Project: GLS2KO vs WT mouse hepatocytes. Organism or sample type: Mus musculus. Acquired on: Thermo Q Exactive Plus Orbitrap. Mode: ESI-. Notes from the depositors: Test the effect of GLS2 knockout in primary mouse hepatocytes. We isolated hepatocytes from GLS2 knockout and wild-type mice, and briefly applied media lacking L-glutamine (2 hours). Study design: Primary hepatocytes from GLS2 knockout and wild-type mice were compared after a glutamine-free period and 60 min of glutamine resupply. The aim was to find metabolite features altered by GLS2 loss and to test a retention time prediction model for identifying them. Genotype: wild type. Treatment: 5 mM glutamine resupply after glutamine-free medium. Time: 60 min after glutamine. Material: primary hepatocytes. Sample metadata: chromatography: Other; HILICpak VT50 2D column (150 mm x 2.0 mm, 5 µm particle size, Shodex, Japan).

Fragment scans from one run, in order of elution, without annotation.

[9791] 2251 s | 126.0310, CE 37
74.1750	100
93.0517	98
58.5554	86
100.9854	85
70.4521	77

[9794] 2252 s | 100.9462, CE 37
100.9461	100
72.6751	7
53.1051	6
67.4084	6

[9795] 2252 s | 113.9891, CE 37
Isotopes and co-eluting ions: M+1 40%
72.1135	100
95.9053	75
105.6524	75
73.9752	75
106.8401	74
59.1027	70
91.9810	68
59.3192	67
65.6903	63

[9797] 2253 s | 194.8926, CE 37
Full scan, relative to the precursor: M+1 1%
126.9050	100
194.8932	4

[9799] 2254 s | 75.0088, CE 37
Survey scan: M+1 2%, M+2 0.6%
75.0088	100
72.9931	7

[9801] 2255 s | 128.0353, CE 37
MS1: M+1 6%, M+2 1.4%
128.0355	100
72.3820	23
58.4498	17
56.7452	16
74.8653	15
121.3387	15

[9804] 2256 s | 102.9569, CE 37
75.7644	100
79.1782	99
75.8793	93
87.9586	92
87.5326	90
92.4160	90
99.4452	87
89.9268	82

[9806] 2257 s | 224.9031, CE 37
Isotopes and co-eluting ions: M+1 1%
126.9052	100
224.9035	3
71.8902	3

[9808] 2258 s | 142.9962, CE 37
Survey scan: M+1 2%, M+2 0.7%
75.0088	100
72.1335	8
77.4328	6
53.7730	6
72.1369	5
130.0128	5
55.5784	5

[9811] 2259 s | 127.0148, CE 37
126.9051	100
127.0511	1

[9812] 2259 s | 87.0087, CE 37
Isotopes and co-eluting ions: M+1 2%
78.0897	100
69.3080	94
65.2355	89
64.1263	75
68.9883	74
58.1329	74
55.4826	73
71.3976	73

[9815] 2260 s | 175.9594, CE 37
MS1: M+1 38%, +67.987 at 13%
147.9645	100
146.9615	37
80.2590	27
157.5605	26
62.5664	24
117.6291	23

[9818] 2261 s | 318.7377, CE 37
318.7383	100
126.9052	25
115.0266	5
263.0506	5
163.8287	5
307.9350	5
125.1480	5
253.3193	4

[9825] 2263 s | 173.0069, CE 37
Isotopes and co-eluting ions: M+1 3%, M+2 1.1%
75.0088	100
154.9476	45
72.5474	2

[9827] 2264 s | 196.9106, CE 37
126.9050	100
72.3692	13
66.5894	7
132.7884	7
196.9114	7
56.3509	7
193.5527	6
103.0521	6
175.3626	6
76.4174	6
102.2807	6
129.2721	5

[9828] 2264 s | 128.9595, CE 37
70.9910	100
64.8663	17
109.5345	15
103.6237	15
59.1286	14
65.4291	13
102.9237	13
61.6564	13
70.5633	13

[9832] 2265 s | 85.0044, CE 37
85.0044	100
83.5731	68

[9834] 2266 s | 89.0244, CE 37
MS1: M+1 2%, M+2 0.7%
89.0245	100
72.9791	8
81.7430	7

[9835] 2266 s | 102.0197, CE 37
72.5529	100
87.1938	55
72.7034	52
74.6704	50
83.7270	47

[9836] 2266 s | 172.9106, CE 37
75.0088	100
154.9475	40
50.1427	2

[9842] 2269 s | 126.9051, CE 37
126.9052	100

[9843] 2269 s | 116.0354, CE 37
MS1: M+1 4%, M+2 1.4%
100.6118	100
82.7313	96
92.8488	88

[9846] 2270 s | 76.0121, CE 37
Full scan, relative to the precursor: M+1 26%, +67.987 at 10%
76.0122	100
57.5896	43

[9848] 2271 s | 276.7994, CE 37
126.9052	100
276.7997	93
72.4049	4
89.4047	3
123.6333	3
75.4602	2
53.4472	2

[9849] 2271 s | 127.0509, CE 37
126.9052	100

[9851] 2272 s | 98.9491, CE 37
98.9492	100
72.4082	4
82.9541	4
52.0904	2
62.5378	2

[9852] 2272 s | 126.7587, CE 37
126.9051	100
127.0512	1

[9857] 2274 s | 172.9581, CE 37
75.0088	100
154.9476	45
172.9583	11
71.2835	10

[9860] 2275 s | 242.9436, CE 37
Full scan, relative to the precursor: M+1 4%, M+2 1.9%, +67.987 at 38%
174.9563	100
146.9614	43
118.9664	20
72.0786	6
151.9607	5

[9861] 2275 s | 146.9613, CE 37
72.6012	100
129.8143	86
132.2762	76
57.4846	71
95.2360	70
143.7512	70
80.5074	69
